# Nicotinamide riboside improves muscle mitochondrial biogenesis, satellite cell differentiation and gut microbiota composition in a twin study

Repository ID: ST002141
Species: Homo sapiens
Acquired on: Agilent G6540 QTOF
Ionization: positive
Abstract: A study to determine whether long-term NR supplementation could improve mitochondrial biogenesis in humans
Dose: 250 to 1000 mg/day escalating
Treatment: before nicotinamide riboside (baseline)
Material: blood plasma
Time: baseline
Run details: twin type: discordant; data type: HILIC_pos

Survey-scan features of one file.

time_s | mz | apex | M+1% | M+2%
214 | 244.192 | 1.2e3 | - | -
214 | 189.058 | 9.5e2 | - | -
214 | 364.142 | 8.9e2 | - | -
214 | 547.397 | 8.4e2 | 35 | -
214 | 470.578 | 8.2e2 | - | -
214 | 260.071 | 7.2e2 | - | -
214 | 266.222 | 6.7e2 | - | -
214 | 266.104 | 6.6e2 | - | -
214 | 517.072 | 5.4e2 | - | -
214 | 243.136 | 5.3e2 | - | -
214 | 760.581 | 5.1e2 | - | -
214 | 679.508 | 4.9e2 | - | -
214 | 990.105 | 4.5e2 | - | -
214 | 254.804 | 4.4e2 | - | -
214 | 370.879 | 4.3e2 | - | -
214 | 170.854 | 4.2e2 | - | -
214 | 491.213 | 4.1e2 | - | -
214 | 242.223 | 3.9e2 | - | -
214 | 424.363 | 2.3e3 | - | -
214 | 376.298 | 1.4e3 | - | -
214 | 301.119 | 9.0e2 | - | -
214 | 758.571 | 8.4e2 | 58 | -
214 | 504.208 | 7.8e2 | - | -
214 | 394.650 | 7.6e2 | - | -
214 | 468.581 | 7.3e2 | - | -
214 | 469.392 | 7.1e2 | - | -
214 | 266.107 | 6.6e2 | - | -
214 | 251.155 | 6.0e2 | - | -
214 | 338.148 | 5.6e2 | - | -
214 | 191.998 | 5.5e2 | - | -
214 | 290.107 | 5.2e2 | - | -
214 | 354.346 | 5.0e2 | - | -
214 | 228.087 | 4.6e2 | - | -
214 | 290.284 | 4.0e2 | - | -
215 | 196.023 | 1.5e3 | - | -
215 | 276.196 | 1.0e3 | - | -
215 | 246.784 | 6.6e2 | - | -
215 | 513.420 | 6.6e2 | - | -
215 | 322.713 | 6.3e2 | - | -
215 | 61.039 | 5.1e2 | - | -
215 | 234.222 | 4.5e2 | - | -
216 | 312.156 | 1.0e3 | - | -
216 | 226.179 | 7.6e2 | - | -
216 | 490.207 | 6.3e2 | - | -
216 | 396.645 | 5.7e2 | - | -
216 | 139.049 | 5.6e2 | - | -
216 | 466.206 | 5.1e2 | - | -
216 | 347.313 | 4.8e2 | - | -
216 | 483.124 | 4.5e2 | - | -
216 | 197.128 | 4.5e2 | - | -
216 | 618.444 | 4.3e2 | - | -
216 | 302.122 | 1.0e3 | - | -
216 | 525.136 | 1.0e3 | - | -
216 | 346.132 | 6.9e2 | - | -
216 | 275.034 | 6.0e2 | - | -
216 | 817.711 | 5.4e2 | - | -
216 | 337.328 | 4.4e2 | - | -
216 | 821.708 | 4.3e2 | - | -
216 | 542.513 | 4.3e2 | - | -
216 | 497.343 | 4.1e2 | - | -
217 | 122.081 | 1.0e3 | - | -
217 | 262.166 | 7.0e2 | - | -
217 | 402.100 | 5.7e2 | - | -
217 | 248.780 | 5.3e2 | - | -
217 | 454.369 | 5.0e2 | - | -
217 | 318.718 | 4.8e2 | - | -
217 | 585.478 | 4.2e2 | - | -
218 | 468.389 | 2.4e3 | - | -
218 | 320.716 | 1.0e3 | - | -
218 | 323.054 | 8.7e2 | - | -
218 | 675.677 | 6.7e2 | - | -
218 | 381.340 | 6.1e2 | - | -
218 | 358.094 | 5.9e2 | - | -
218 | 213.196 | 5.3e2 | - | -
218 | 819.711 | 5.2e2 | - | -
218 | 299.138 | 4.8e2 | - | -
218 | 435.321 | 4.4e2 | - | -
218 | 840.642 | 4.1e2 | - | -
218 | 356.077 | 4.0e2 | - | -
218 | 375.098 | 9.5e2 | - | -
218 | 537.535 | 8.9e2 | - | -
218 | 707.491 | 8.2e2 | 49 | -
218 | 272.233 | 7.2e2 | - | -
218 | 162.127 | 5.1e2 | - | -
218 | 305.044 | 5.0e2 | - | -
218 | 283.180 | 4.5e2 | - | -
218 | 365.343 | 4.2e2 | - | -
218 | 616.449 | 4.1e2 | - | -
219 | 377.323 | 1.2e3 | - | -
219 | 244.788 | 6.2e2 | - | -
219 | 796.784 | 6.0e2 | - | -
219 | 331.059 | 4.9e2 | - | -
219 | 601.467 | 4.1e2 | - | -
219 | 496.420 | 2.0e3 | - | -
220 | 226.159 | 1.2e3 | - | -
220 | 395.356 | 1.2e3 | - | -
220 | 181.133 | 4.6e2 | - | -
220 | 170.128 | 4.6e2 | - | -
220 | 251.153 | 4.4e2 | - | -
220 | 585.352 | 4.3e2 | - | -
